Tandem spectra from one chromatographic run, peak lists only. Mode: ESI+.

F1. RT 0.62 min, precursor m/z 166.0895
Peak,m/z (Th),Abundance
1,75.0199,1
2,77.0383,20
3,79.0541,6
4,80.0590,1
5,91.0544,22
6,92.0601,2
7,93.0695,7
8,94.0624,1
9,95.0500,7
10,102.0401,1
11,103.0552,100
12,104.0566,2
13,105.0448,15
14,112.8991,2
15,118.0654,4
16,119.0727,4
17,120.0819,73
18,121.0868,6

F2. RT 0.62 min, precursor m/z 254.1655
Peak,m/z (Th),Abundance
1,98.0590,5
2,111.0713,7
3,122.0957,10
4,125.0740,21
5,139.1209,5
6,149.0970,4
7,150.0945,5
8,154.0748,5
9,155.0780,4
10,166.1343,4
11,167.1159,15
12,168.1179,5
13,190.1441,3
14,194.1245,11
15,195.1130,100
16,196.1221,6
17,208.8643,6
18,238.1398,3

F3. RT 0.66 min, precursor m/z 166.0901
Peak,m/z (Th),Abundance
1,77.0379,13
2,78.0419,2
3,79.0539,4
4,91.0529,11
5,92.0561,3
6,93.0733,8
7,94.0687,2
8,95.0500,8
9,102.0429,2
10,103.0556,100
11,104.0608,8
12,105.0467,8
13,106.0477,4
14,107.0513,3
15,119.0736,5
16,120.0832,50
17,121.0857,12
18,144.0658,2

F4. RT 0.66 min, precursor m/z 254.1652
Peak,m/z (Th),Abundance
1,70.0674,3
2,84.0832,2
3,98.0560,3
4,99.0621,3
5,113.0889,3
6,120.0801,3
7,122.1033,2
8,125.0725,9
9,137.0764,2
10,152.0768,3
11,167.1166,16
12,185.0983,2
13,192.1270,2
14,194.1338,5
15,195.1139,100
16,196.1140,10
17,237.1379,5
18,239.1543,3

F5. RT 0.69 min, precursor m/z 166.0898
Peak,m/z (Th),Abundance
1,77.0395,15
2,78.0429,2
3,79.0524,7
4,80.0535,3
5,81.0373,2
6,91.0542,16
7,93.0670,10
8,94.0647,2
9,95.0473,6
10,102.0468,7
11,103.0556,98
12,104.0564,9
13,105.0455,27
14,106.0475,3
15,118.0677,2
16,120.0817,100
17,121.0876,13
18,131.0622,2

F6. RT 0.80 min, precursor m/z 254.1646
Peak,m/z (Th),Abundance
1,70.0669,3
2,80.0479,3
3,98.0599,5
4,99.0686,2
5,110.0555,3
6,120.0803,2
7,122.0955,4
8,125.0718,18
9,150.0872,4
10,153.0691,3
11,165.0686,2
12,167.1174,25
13,168.1239,10
14,194.1298,4
15,195.1135,100
16,196.1176,23
17,237.1328,2
18,254.1632,5

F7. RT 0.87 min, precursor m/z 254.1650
Peak,m/z (Th),Abundance
1,98.0656,10
2,99.0685,4
3,122.0969,4
4,124.1134,5
5,125.0718,22
6,126.0722,3
7,138.0932,4
8,152.1083,5
9,153.0609,4
10,166.1346,8
11,167.1206,37
12,168.1204,8
13,177.1048,4
14,194.1279,9
15,195.1125,100
16,196.1119,21
17,225.0661,3
18,254.1643,6

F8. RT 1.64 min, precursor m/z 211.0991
Peak,m/z (Th),Abundance
1,116.0704,8
2,141.0525,9
3,168.0708,100
4,179.0527,7
5,183.0879,11
6,192.0654,14
7,195.0976,5
8,196.0609,14
9,197.0695,28

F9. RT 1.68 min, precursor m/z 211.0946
Peak,m/z (Th),Abundance
1,83.0637,10
2,84.9564,8
3,110.0730,5
4,123.0881,8
5,131.0550,7
6,138.1232,8
7,139.0612,6
8,140.0551,5
9,156.0752,7
10,167.9357,4
11,168.0679,100
12,169.0742,27
13,182.0861,7
14,183.0922,40
15,184.0940,8
16,196.0624,59
17,197.0688,16
18,209.1044,7

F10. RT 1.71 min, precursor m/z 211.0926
Peak,m/z (Th),Abundance
1,70.0648,8
2,83.0579,12
3,84.0833,11
4,94.0523,9
5,95.0625,10
6,109.9058,15
7,110.0729,23
8,148.0870,11
9,154.0799,15
10,168.0694,100
11,169.0698,14
12,180.0604,11
13,181.0753,7
14,182.0845,13
15,183.0937,71
16,184.0902,21
17,196.0632,58
18,197.0678,16

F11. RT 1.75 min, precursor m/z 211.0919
Peak,m/z (Th),Abundance
1,70.0649,7
2,110.0731,5
3,129.0708,6
4,138.1309,6
5,140.0477,6
6,168.0677,82
7,169.0754,13
8,182.0847,26
9,183.0919,47
10,184.0947,8
11,184.9340,6
12,185.0727,5
13,191.0599,6
14,193.0739,5
15,196.0636,65
16,197.0768,5
17,198.0922,6
18,211.0892,100

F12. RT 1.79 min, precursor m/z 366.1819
Peak,m/z (Th),Abundance
1,110.0729,56
2,136.0782,45
3,147.0463,8
4,156.0724,9
5,166.0577,26
6,176.0889,9
7,178.1416,12
8,185.0902,9
9,203.1035,100
10,204.1081,8
11,209.0956,9
12,223.1558,10
13,224.1593,9
14,234.1257,20
15,235.1211,15
16,251.1530,18
17,252.1506,12
18,279.1305,13

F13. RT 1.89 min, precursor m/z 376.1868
Peak,m/z (Th),Abundance
1,70.0649,9
2,86.0941,13
3,153.0984,54
4,155.0804,10
5,183.1472,15
6,200.0788,12
7,201.1270,11
8,220.1453,12
9,227.0729,11
10,229.1562,33
11,230.1548,15
12,233.1278,13
13,239.1371,57
14,263.1083,12
15,294.1756,11
16,312.1919,100
17,313.1547,14
18,314.1773,14

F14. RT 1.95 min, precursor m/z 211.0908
Peak,m/z (Th),Abundance
1,108.0431,5
2,110.0710,5
3,125.0691,5
4,139.1366,7
5,140.0327,5
6,141.0603,7
7,154.0660,7
8,155.0593,9
9,156.0724,6
10,168.0686,100
11,169.0726,18
12,181.0730,7
13,182.0935,6
14,183.0927,56
15,184.1003,11
16,193.1344,5
17,196.0663,40
18,197.0710,9

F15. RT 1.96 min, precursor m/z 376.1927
Peak,m/z (Th),Abundance
1,125.0693,33
2,153.0976,26
3,159.1025,10
4,181.0956,25
5,182.0591,11
6,183.0781,10
7,199.1793,16
8,200.0729,15
9,205.0783,10
10,215.1386,16
11,221.1254,11
12,229.1564,83
13,230.1562,22
14,233.1249,15
15,234.1252,11
16,239.1416,41
17,312.1913,100
18,313.1945,31

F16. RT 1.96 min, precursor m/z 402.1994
Peak,m/z (Th),Abundance
1,72.0829,8
2,116.0720,35
3,159.0777,56
4,160.0804,10
5,170.0602,10
6,175.1176,11
7,181.0998,9
8,187.0736,100
9,188.0786,10
10,197.1276,7
11,211.1467,8
12,212.1452,7
13,215.1382,25
14,226.1183,9
15,240.1393,10
16,258.1509,12
17,262.7036,8
18,356.1566,10

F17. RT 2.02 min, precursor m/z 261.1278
Peak,m/z (Th),Abundance
1,70.0703,12
2,91.0527,26
3,95.0504,10
4,107.0503,82
5,108.0543,18
6,113.0714,18
7,119.0529,20
8,130.0503,12
9,136.0754,51
10,140.0856,9
11,153.0653,14
12,154.0739,62
13,155.0814,100
14,180.0438,9
15,188.0762,20
16,201.1000,9
17,206.1111,9
18,243.1141,10

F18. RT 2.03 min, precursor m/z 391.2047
Peak,m/z (Th),Abundance
1,70.0810,12
2,101.0772,11
3,120.0833,16
4,130.0503,25
5,137.0843,15
6,147.0830,37
7,149.0196,11
8,181.0630,11
9,190.1451,13
10,198.1194,11
11,205.0601,10
12,242.0718,10
13,244.1306,100
14,245.1257,36
15,248.1487,15
16,251.1295,12
17,298.0550,10
18,355.1926,10

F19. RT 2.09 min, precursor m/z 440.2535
Peak,m/z (Th),Abundance
1,70.0666,19
2,167.0844,35
3,171.0760,12
4,181.0921,10
5,183.1475,29
6,184.1086,35
7,195.0760,19
8,196.0692,20
9,211.1445,17
10,212.1034,100
11,213.1087,19
12,214.0880,12
13,229.1530,34
14,230.1154,22
15,244.1266,20
16,310.1425,18
17,326.2012,18
18,327.1714,29

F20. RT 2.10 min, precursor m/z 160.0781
Peak,m/z (Th),Abundance
1,77.0376,4
2,90.0477,4
3,91.0544,4
4,92.0546,6
5,93.0540,5
6,105.0500,12
7,115.0568,5
8,117.0580,16
9,118.0682,9
10,119.0701,4
11,130.0723,4
12,132.0598,5
13,137.8168,6
14,142.0692,5
15,144.0473,6
16,145.0474,4
17,160.0759,100

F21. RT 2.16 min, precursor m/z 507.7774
Peak,m/z (Th),Abundance
1,110.0734,25
2,180.1122,16
3,208.1104,32
4,209.0975,16
5,217.1202,100
6,237.1216,24
7,246.1208,26
8,266.1283,59
9,314.1712,92
10,328.1739,24
11,345.1677,28
12,346.1530,19
13,363.1789,66
14,473.2264,16
15,474.2090,23
16,475.2114,19
17,476.2604,21
18,491.2386,21

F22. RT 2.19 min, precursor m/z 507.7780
Peak,m/z (Th),Abundance
1,70.0656,27
2,110.0740,28
3,155.0946,23
4,209.0942,16
5,217.1195,100
6,235.1197,30
7,237.1165,18
8,266.1259,66
9,314.1722,76
10,318.1553,17
11,328.1837,26
12,328.6891,16
13,345.1672,39
14,363.1786,65
15,446.2147,24
16,473.2218,31
17,474.2100,58
18,491.2376,19

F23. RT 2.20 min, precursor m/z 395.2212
Peak,m/z (Th),Abundance
1,70.0637,11
2,86.0797,9
3,110.0720,100
4,155.0919,64
5,176.0747,12
6,181.0972,8
7,207.0992,8
8,217.1228,26
9,218.1218,8
10,225.1433,8
11,244.1312,9
12,249.0977,37
13,266.1264,62
14,267.1290,13
15,311.1970,8
16,328.1462,13
17,339.2068,21
18,363.1801,9

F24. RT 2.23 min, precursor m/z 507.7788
Peak,m/z (Th),Abundance
1,70.0651,27
2,110.0718,36
3,155.0944,15
4,181.0963,19
5,191.0824,24
6,208.1081,29
7,217.1197,100
8,235.1176,15
9,237.1180,25
10,249.1024,15
11,266.1245,30
12,314.1713,65
13,315.1778,14
14,345.1670,18
15,346.1549,23
16,363.1776,40
17,473.2260,15
18,474.2109,37

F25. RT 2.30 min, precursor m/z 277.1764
Peak,m/z (Th),Abundance
1,70.0659,47
2,84.0463,29
3,86.0959,27
4,98.0617,10
5,130.0542,18
6,137.0749,10
7,147.0817,23
8,165.1407,19
9,167.1537,13
10,169.1338,56
11,183.1513,100
12,184.1524,10
13,197.1314,18
14,211.1431,38
15,212.1479,13
16,227.1016,31
17,244.1317,14
18,264.2077,14

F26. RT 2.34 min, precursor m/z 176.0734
Peak,m/z (Th),Abundance
1,68.0155,3
2,92.0584,2
3,93.0600,2
4,95.0441,2
5,106.0666,5
6,108.0762,2
7,119.0350,7
8,120.0478,10
9,128.0490,3
10,130.0676,17
11,131.0663,4
12,132.0666,2
13,148.0789,2
14,158.0618,18
15,159.0683,100
16,160.0719,14
17,174.0933,4
18,176.0704,21

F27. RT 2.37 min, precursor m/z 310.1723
Peak,m/z (Th),Abundance
1,70.0642,33
2,84.0794,21
3,104.0529,36
4,116.0915,9
5,120.0794,21
6,130.0712,13
7,131.0920,12
8,147.1150,31
9,159.1213,10
10,199.0359,10
11,209.1368,10
12,216.1218,9
13,217.1292,32
14,218.1411,11
15,244.1689,100
16,245.1365,8
17,263.1326,10
18,286.1820,9

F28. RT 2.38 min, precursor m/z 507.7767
Peak,m/z (Th),Abundance
1,136.0740,21
2,155.0911,21
3,181.0979,25
4,199.1128,25
5,208.1075,29
6,213.1291,25
7,217.1201,100
8,218.1245,38
9,235.1135,30
10,237.1232,22
11,314.1743,50
12,315.1763,41
13,328.1649,25
14,345.1615,34
15,346.1553,39
16,363.1733,54
17,473.2273,42
18,474.2115,39

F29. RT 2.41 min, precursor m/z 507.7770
Peak,m/z (Th),Abundance
1,101.0710,19
2,110.0734,30
3,171.1179,20
4,181.0977,41
5,217.1194,100
6,227.1415,22
7,229.1416,20
8,263.1408,20
9,266.1303,33
10,300.1365,20
11,314.1740,56
12,328.1833,20
13,345.1704,22
14,346.1543,19
15,363.1822,40
16,473.2243,38
17,474.2199,39
18,491.2382,30

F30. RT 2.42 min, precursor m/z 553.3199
Peak,m/z (Th),Abundance
1,86.0929,11
2,136.0790,12
3,181.1042,13
4,183.1485,18
5,197.1342,17
6,211.1425,38
7,212.1069,56
8,214.0933,11
9,225.1151,11
10,229.1568,100
11,230.1194,96
12,239.1413,12
13,244.1362,25
14,245.1203,17
15,309.1465,20
16,325.1874,37
17,343.2051,12
18,440.2492,12

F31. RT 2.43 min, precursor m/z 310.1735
Peak,m/z (Th),Abundance
1,70.0660,34
2,84.0812,9
3,104.0561,8
4,105.0564,5
5,120.0819,24
6,129.1046,9
7,130.0863,16
8,147.1132,59
9,148.1172,5
10,181.1005,4
11,217.1360,61
12,218.1375,5
13,226.1554,16
14,227.1564,7
15,244.1661,100
16,245.1598,14
17,300.1674,10
18,301.1701,4

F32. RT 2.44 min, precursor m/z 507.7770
Peak,m/z (Th),Abundance
1,155.0936,21
2,181.0988,42
3,191.0813,20
4,208.1107,28
5,217.1225,100
6,238.1271,24
7,246.1277,19
8,255.1176,29
9,266.1254,42
10,314.1727,68
11,328.1476,30
12,328.6862,20
13,341.1242,20
14,346.1578,28
15,362.1915,19
16,363.1802,32
17,392.1688,19
18,474.2067,52

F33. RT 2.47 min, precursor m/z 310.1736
Peak,m/z (Th),Abundance
1,70.0656,36
2,84.0809,17
3,104.0535,20
4,110.0733,6
5,120.0826,27
6,125.0692,7
7,129.1077,15
8,130.0887,19
9,135.0917,6
10,147.1128,56
11,148.1132,8
12,209.1294,19
13,217.1354,56
14,226.1560,37
15,227.1442,7
16,244.1665,100
17,245.1595,14
18,300.1699,15

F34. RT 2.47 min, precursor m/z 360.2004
Peak,m/z (Th),Abundance
1,120.0806,10
2,132.1042,6
3,141.1029,6
4,147.0809,6
5,153.1009,8
6,164.0796,9
7,181.0998,13
8,185.1030,6
9,201.1059,6
10,207.1049,8
11,217.1295,25
12,229.1558,100
13,230.1543,15
14,231.1507,7
15,240.1320,10
16,263.1432,8
17,312.1938,10
18,341.1831,7

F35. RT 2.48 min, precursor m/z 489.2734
Peak,m/z (Th),Abundance
1,70.0650,13
2,116.0742,17
3,136.0773,64
4,183.1503,78
5,184.1377,8
6,201.1200,7
7,211.1436,100
8,212.1495,10
9,217.1286,8
10,233.1299,70
11,234.1339,14
12,245.1284,38
13,261.1245,73
14,262.1286,8
15,263.1405,19
16,279.1346,39
17,374.2109,13
18,376.1891,16

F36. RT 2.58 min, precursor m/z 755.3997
Peak,m/z (Th),Abundance
1,86.0956,6
2,167.0831,9
3,184.1088,8
4,212.1059,61
5,226.1230,7
6,229.1564,100
7,230.1591,8
8,309.1597,5
9,316.1542,8
10,326.1842,5
11,343.2028,8
12,355.1647,10
13,413.2014,7
14,440.2531,65
15,441.2545,13
16,472.2444,8
17,482.2372,5
18,527.2484,6

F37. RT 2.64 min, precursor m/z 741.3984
Peak,m/z (Th),Abundance
1,155.0823,42
2,183.1488,45
3,217.1389,24
4,230.1138,100
5,240.1735,27
6,244.1337,19
7,245.1299,26
8,252.1337,31
9,284.1458,25
10,326.2106,19
11,337.2244,62
12,365.2108,48
13,399.1993,20
14,484.2938,44
15,485.2907,28
16,512.2836,71
17,513.2928,19
18,741.3942,62

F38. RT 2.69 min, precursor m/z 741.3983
Peak,m/z (Th),Abundance
1,155.0843,10
2,183.1502,21
3,230.1135,100
4,231.1129,17
5,239.1450,10
6,240.1688,18
7,245.1246,15
8,252.1306,21
9,285.1881,11
10,326.2090,24
11,327.1995,10
12,337.2233,51
13,338.2347,11
14,365.2212,27
15,484.2907,38
16,512.2779,68
17,594.3353,13
18,741.3937,37

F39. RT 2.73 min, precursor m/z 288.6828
Peak,m/z (Th),Abundance
1,70.0703,13
2,83.0572,10
3,84.0836,8
4,110.0731,100
5,111.0719,8
6,116.0723,22
7,127.0874,10
8,153.0852,10
9,172.0778,8
10,178.1369,42
11,179.1402,17
12,184.0773,14
13,192.1543,8
14,202.1137,8
15,206.1262,8
16,223.1572,81
17,229.1492,9
18,251.1512,38

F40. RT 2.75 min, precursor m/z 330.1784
Peak,m/z (Th),Abundance
1,72.0813,15
2,84.0485,10
3,118.0879,14
4,120.0835,24
5,123.0899,16
6,132.0817,10
7,141.1007,58
8,152.0933,16
9,169.0980,100
10,183.1116,32
11,199.1113,35
12,217.1400,29
13,229.1244,12
14,245.1257,31
15,246.1368,17
16,270.1600,45
17,288.1754,15
18,298.1584,36

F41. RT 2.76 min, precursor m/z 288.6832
Peak,m/z (Th),Abundance
1,70.0649,21
2,83.0623,13
3,86.0975,5
4,93.0416,5
5,110.0724,100
6,111.0718,5
7,116.0719,15
8,153.0456,7
9,166.0530,5
10,178.1330,64
11,179.1422,8
12,184.0291,4
13,206.1294,5
14,207.1372,4
15,211.0449,7
16,223.1557,57
17,224.1562,10
18,251.1494,17

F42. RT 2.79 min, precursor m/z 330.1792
Peak,m/z (Th),Abundance
1,72.0810,26
2,102.0535,20
3,120.0805,44
4,141.1027,70
5,148.0874,13
6,152.1009,26
7,158.1015,14
8,169.0987,100
9,183.1134,25
10,185.0816,14
11,199.1166,28
12,202.1007,16
13,217.1313,85
14,225.1176,18
15,229.1253,13
16,245.1320,39
17,270.1663,36
18,298.1513,39

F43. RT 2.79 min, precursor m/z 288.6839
Peak,m/z (Th),Abundance
1,70.0659,17
2,77.0599,6
3,84.0718,5
4,86.0955,11
5,94.0464,5
6,95.0580,8
7,110.0724,100
8,116.0706,22
9,117.0753,5
10,122.0722,5
11,178.1356,38
12,221.1539,5
13,223.1575,56
14,224.1593,7
15,245.1057,5
16,251.1486,20
17,252.1556,8
18,266.9667,5

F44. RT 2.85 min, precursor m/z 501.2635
Peak,m/z (Th),Abundance
1,70.0640,14
2,120.0806,18
3,136.0747,13
4,155.0824,35
5,183.0970,18
6,183.1536,25
7,184.0792,13
8,204.1361,12
9,213.0875,24
10,229.0988,62
11,230.1143,100
12,231.1180,14
13,233.1269,14
14,246.1348,12
15,337.2310,23
16,338.2247,13
17,365.2167,14
18,399.2090,19

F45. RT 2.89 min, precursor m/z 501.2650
Peak,m/z (Th),Abundance
1,70.0678,7
2,120.0819,7
3,136.0771,16
4,155.0827,21
5,183.1494,21
6,213.0887,39
7,217.1327,12
8,230.1137,100
9,233.1311,14
10,239.1256,7
11,240.1688,15
12,245.1307,14
13,252.1340,16
14,261.1213,22
15,290.1542,8
16,329.1845,8
17,337.2236,25
18,365.2216,8

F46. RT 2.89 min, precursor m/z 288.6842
Peak,m/z (Th),Abundance
1,86.0942,14
2,93.0416,6
3,110.0724,100
4,111.0766,11
5,116.0735,24
6,136.1085,5
7,172.0777,5
8,178.1352,58
9,179.1368,17
10,183.1564,5
11,206.1279,5
12,223.1547,61
13,224.1597,8
14,233.1414,5
15,235.1212,8
16,251.1490,12
17,252.1488,8
18,273.1992,5

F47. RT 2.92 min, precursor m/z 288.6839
Peak,m/z (Th),Abundance
1,70.0725,9
2,81.0431,6
3,86.0963,6
4,93.0414,7
5,95.0642,20
6,110.0720,100
7,111.0742,7
8,116.0750,27
9,143.0961,7
10,151.1196,7
11,159.0563,6
12,178.1373,74
13,179.1346,6
14,206.1270,17
15,221.1630,9
16,223.1597,50
17,224.1543,15
18,251.1489,29

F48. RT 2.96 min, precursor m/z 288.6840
Peak,m/z (Th),Abundance
1,70.0661,28
2,93.0413,8
3,110.0726,100
4,116.0727,13
5,148.0639,11
6,161.1048,12
7,172.0691,14
8,175.0727,9
9,176.1226,8
10,178.1362,89
11,179.1381,16
12,190.0218,9
13,217.0874,8
14,219.1394,8
15,222.1443,11
16,223.1553,90
17,234.1251,17
18,251.1514,21

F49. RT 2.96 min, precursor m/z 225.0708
Peak,m/z (Th),Abundance
1,120.0524,4
2,152.0495,13
3,153.0441,7
4,169.0724,2
5,171.0543,7
6,172.0524,4
7,178.0330,9
8,179.0608,100
9,180.0624,14
10,181.0755,7
11,197.0746,7
12,198.0743,8
13,207.0557,29
14,208.0587,10
15,225.0691,8

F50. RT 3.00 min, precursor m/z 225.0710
Peak,m/z (Th),Abundance
1,110.0734,3
2,111.0922,4
3,130.0466,3
4,152.0505,5
5,153.0482,4
6,170.0714,2
7,171.0548,2
8,178.0229,3
9,179.0621,100
10,180.0651,21
11,181.0815,4
12,182.0767,3
13,183.0671,3
14,197.0668,5
15,198.0749,4
16,207.0591,30
17,208.0627,7
18,225.0672,5

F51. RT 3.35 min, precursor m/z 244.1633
Peak,m/z (Th),Abundance
1,103.0603,14
2,116.9856,18
3,159.0674,100
4,163.0604,10
5,172.0730,30
6,176.0803,15
7,177.0967,9
8,184.0765,34
9,185.0901,11
10,186.0839,21
11,197.0799,11
12,199.0786,13
13,202.0862,12
14,211.1003,11

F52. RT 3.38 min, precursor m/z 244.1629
Peak,m/z (Th),Abundance
1,101.9504,19
2,130.0647,23
3,144.0432,15
4,145.0547,15
5,146.0578,16
6,154.0801,15
7,159.0699,100
8,160.0729,44
9,163.0603,17
10,172.0773,45
11,175.0630,39
12,176.0718,16
13,182.0589,12
14,184.0711,15
15,185.0751,21
16,186.0479,29
17,188.0675,29
18,196.0700,17

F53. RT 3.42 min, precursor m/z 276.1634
Peak,m/z (Th),Abundance
1,100.0226,14
2,130.0721,14
3,146.0626,35
4,147.0741,19
5,162.0555,17
6,175.0649,49
7,176.0810,12
8,179.0616,8
9,186.0540,18
10,188.0695,17
11,192.0658,8
12,198.0940,20
13,216.1041,10
14,219.0547,9
15,258.1490,100
16,260.1582,13
17,274.1818,30
18,276.1674,10

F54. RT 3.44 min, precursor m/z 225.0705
Peak,m/z (Th),Abundance
1,128.0504,1
2,130.0429,1
3,152.0511,9
4,153.0480,4
5,170.0613,2
6,171.0604,3
7,179.0631,100
8,180.0645,14
9,181.0743,1
10,197.0724,4
11,207.0576,30
12,208.0609,4
13,225.0683,3

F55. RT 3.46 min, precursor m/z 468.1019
Peak,m/z (Th),Abundance
1,119.0907,8
2,207.0552,16
3,209.1323,7
4,225.0570,7
5,244.0389,7
6,244.1714,13
7,247.0490,100
8,248.0457,6
9,253.0463,7
10,255.0533,6
11,290.1737,6
12,303.1823,7
13,314.1220,6
14,331.1445,7
15,333.1075,6
16,338.2574,5
17,356.2260,6
18,412.2872,6

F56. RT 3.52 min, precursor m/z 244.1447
Peak,m/z (Th),Abundance
1,130.0209,9
2,146.0595,9
3,158.0581,21
4,159.0693,100
5,160.0707,11
6,161.0722,15
7,162.0552,14
8,169.0639,13
9,172.0756,30
10,173.0862,11
11,175.0666,18
12,184.0769,17
13,186.0800,10
14,196.0787,21
15,197.0796,21
16,201.0724,10
17,212.1040,19
18,242.1320,11

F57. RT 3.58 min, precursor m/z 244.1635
Peak,m/z (Th),Abundance
1,154.0722,24
2,158.0572,27
3,159.0667,100
4,160.0705,39
5,171.0673,19
6,172.0733,52
7,173.0823,17
8,175.0688,58
9,183.0752,17
10,184.0807,50
11,185.0839,33
12,186.0819,74
13,187.0637,18
14,188.0706,47
15,189.0916,18
16,198.0922,30
17,203.0874,18
18,212.1016,17

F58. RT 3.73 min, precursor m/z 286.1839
Peak,m/z (Th),Abundance
1,109.1053,12
2,128.0586,9
3,144.0504,8
4,159.0663,38
5,160.0785,9
6,162.0522,10
7,172.0712,24
8,173.0866,12
9,184.0750,22
10,185.0819,19
11,188.0669,8
12,198.0927,40
13,199.0723,10
14,210.0913,8
15,258.1768,8
16,270.1866,58
17,271.1958,14
18,286.1803,100

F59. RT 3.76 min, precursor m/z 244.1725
Peak,m/z (Th),Abundance
1,91.0531,3
2,120.0468,2
3,146.0563,2
4,158.0590,3
5,159.0682,55
6,160.0736,9
7,162.0566,3
8,168.0830,2
9,172.0763,23
10,173.0851,6
11,175.0596,5
12,176.0713,2
13,184.0773,12
14,185.0823,5
15,198.0883,4
16,200.0936,3
17,242.1527,8
18,244.1703,100

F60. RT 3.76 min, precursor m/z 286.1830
Peak,m/z (Th),Abundance
1,103.0535,12
2,120.0870,11
3,159.0664,100
4,172.0770,24
5,180.0858,18
6,184.0735,51
7,185.0808,16
8,186.0880,30
9,198.0873,12
10,199.0976,25
11,200.0701,12
12,202.1127,17
13,208.0730,12
14,222.0069,15
15,237.0985,12
16,256.1734,16
17,268.1751,16
18,270.1873,94

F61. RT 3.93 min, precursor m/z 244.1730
Peak,m/z (Th),Abundance
1,130.0645,5
2,146.0615,2
3,158.0617,2
4,159.0695,66
5,160.0726,9
6,167.0744,2
7,168.0789,3
8,169.0782,2
9,172.0760,32
10,173.0811,10
11,174.0830,4
12,184.0772,35
13,185.0831,33
14,186.0863,11
15,198.0936,2
16,202.0859,2
17,242.1543,31
18,244.1712,100

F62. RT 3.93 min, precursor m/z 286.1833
Peak,m/z (Th),Abundance
1,158.0605,38
2,159.0670,34
3,160.0788,17
4,162.0525,19
5,172.0772,16
6,174.0561,13
7,175.0634,18
8,183.0687,28
9,184.0744,38
10,185.0811,17
11,198.0966,22
12,199.0916,18
13,202.0587,10
14,213.1142,14
15,226.1168,13
16,270.1866,13
17,284.1711,21
18,286.1812,100

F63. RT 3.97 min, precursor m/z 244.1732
Peak,m/z (Th),Abundance
1,120.0451,1
2,130.0677,2
3,131.0721,1
4,158.0624,3
5,159.0706,63
6,160.0725,9
7,161.0802,1
8,168.0788,1
9,172.0772,29
10,173.0813,5
11,174.0901,1
12,184.0769,6
13,185.0837,3
14,186.0620,2
15,202.0874,1
16,242.1554,2
17,244.1723,100

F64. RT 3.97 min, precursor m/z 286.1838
Peak,m/z (Th),Abundance
1,154.0643,11
2,158.0590,15
3,159.0696,19
4,160.0714,17
5,162.0572,9
6,172.0738,22
7,174.0563,19
8,175.0656,30
9,183.0716,26
10,184.0772,43
11,185.0797,19
12,186.0846,8
13,198.0919,43
14,200.0744,8
15,212.1082,30
16,226.1292,8
17,270.1837,8
18,286.1806,100

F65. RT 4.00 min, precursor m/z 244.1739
Peak,m/z (Th),Abundance
1,120.0456,1
2,131.0771,1
3,132.0844,1
4,145.0549,2
5,157.0854,1
6,158.0576,1
7,159.0688,36
8,160.0743,2
9,161.0726,1
10,172.0787,14
11,173.0835,5
12,175.0663,4
13,185.0816,1
14,186.0506,3
15,187.0584,1
16,197.0710,1
17,242.1516,2
18,244.1709,100

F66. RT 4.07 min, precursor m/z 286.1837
Peak,m/z (Th),Abundance
1,146.0622,6
2,158.0624,13
3,159.0669,10
4,160.0657,7
5,162.0563,12
6,168.0856,8
7,172.0738,8
8,175.0626,17
9,183.0629,9
10,184.0732,19
11,185.0810,7
12,186.0567,7
13,187.0603,6
14,188.0706,11
15,198.0905,23
16,200.0761,6
17,212.1080,6
18,286.1800,100

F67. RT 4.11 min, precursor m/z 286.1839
Peak,m/z (Th),Abundance
1,158.0594,10
2,159.0676,25
3,160.0764,16
4,162.0568,11
5,172.0797,15
6,174.0554,13
7,175.0664,14
8,176.0719,9
9,183.0700,18
10,184.0745,31
11,185.0825,12
12,186.0620,13
13,188.0701,7
14,198.0911,33
15,199.1020,7
16,212.1095,11
17,284.1968,9
18,286.1805,100

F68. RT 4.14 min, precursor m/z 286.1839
Peak,m/z (Th),Abundance
1,158.0591,16
2,159.0694,22
3,160.0699,11
4,172.0786,15
5,174.0556,10
6,175.0624,15
7,184.0751,52
8,186.0587,34
9,188.0704,11
10,189.0732,11
11,198.0930,66
12,199.0952,14
13,200.0718,20
14,202.0878,10
15,212.1098,14
16,270.1862,13
17,284.1974,11
18,286.1810,100

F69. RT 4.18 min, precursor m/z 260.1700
Peak,m/z (Th),Abundance
1,130.0674,1
2,133.0542,1
3,146.0620,9
4,147.0701,9
5,148.0732,1
6,174.0572,1
7,175.0663,57
8,176.0691,6
9,177.0706,1
10,186.0574,1
11,188.0732,9
12,189.0776,2
13,260.1689,100

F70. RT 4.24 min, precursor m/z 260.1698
Peak,m/z (Th),Abundance
1,130.0655,2
2,146.0609,6
3,147.0688,7
4,148.0701,1
5,159.0695,1
6,161.0487,1
7,162.0544,1
8,174.0566,1
9,175.0648,46
10,176.0687,5
11,177.0696,1
12,186.0551,4
13,188.0714,7
14,189.0786,2
15,190.0818,1
16,202.0874,1
17,258.1757,1
18,260.1675,100

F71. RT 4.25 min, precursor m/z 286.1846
Peak,m/z (Th),Abundance
1,158.0627,19
2,159.0686,31
3,160.0773,10
4,162.0577,11
5,172.0786,19
6,173.0816,5
7,175.0623,9
8,183.0691,12
9,184.0748,21
10,185.0837,12
11,188.0700,6
12,198.0910,39
13,199.0952,8
14,212.1076,8
15,226.1228,6
16,240.1400,5
17,284.1954,8
18,286.1811,100

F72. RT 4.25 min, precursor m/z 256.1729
Peak,m/z (Th),Abundance
1,118.0634,3
2,133.0692,3
3,146.0610,7
4,147.0693,7
5,159.0679,24
6,160.0754,4
7,168.0746,3
8,172.0753,19
9,174.0562,6
10,175.0611,18
11,184.0758,41
12,185.0830,21
13,186.0555,100
14,187.0635,6
15,188.0730,6
16,192.0654,3
17,200.0740,7
18,256.1723,51

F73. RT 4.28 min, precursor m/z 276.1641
Peak,m/z (Th),Abundance
1,146.0620,12
2,147.0695,12
3,148.0706,3
4,159.0697,9
5,160.0684,3
6,162.0550,3
7,172.0764,5
8,174.0588,5
9,175.0642,100
10,176.0676,11
11,186.0925,6
12,188.0716,17
13,189.0791,6
14,202.0887,16
15,203.0857,2
16,273.2084,6
17,274.1835,79
18,276.1630,35

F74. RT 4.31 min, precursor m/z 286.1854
Peak,m/z (Th),Abundance
1,146.0606,8
2,158.0622,15
3,159.0692,26
4,162.0563,10
5,171.0678,5
6,172.0776,21
7,174.0572,6
8,175.0628,6
9,176.0702,6
10,183.0693,17
11,184.0772,53
12,185.0830,16
13,198.0928,52
14,199.0962,9
15,212.1077,6
16,226.1249,5
17,240.1385,7
18,286.1822,100

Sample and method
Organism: Pseudomonas aeruginosa
Acquired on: microTOF LC
Preparation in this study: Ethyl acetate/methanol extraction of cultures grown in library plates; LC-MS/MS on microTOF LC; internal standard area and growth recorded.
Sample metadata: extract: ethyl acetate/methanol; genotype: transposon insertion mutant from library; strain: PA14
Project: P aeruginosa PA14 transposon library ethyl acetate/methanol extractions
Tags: proteomics
Accession: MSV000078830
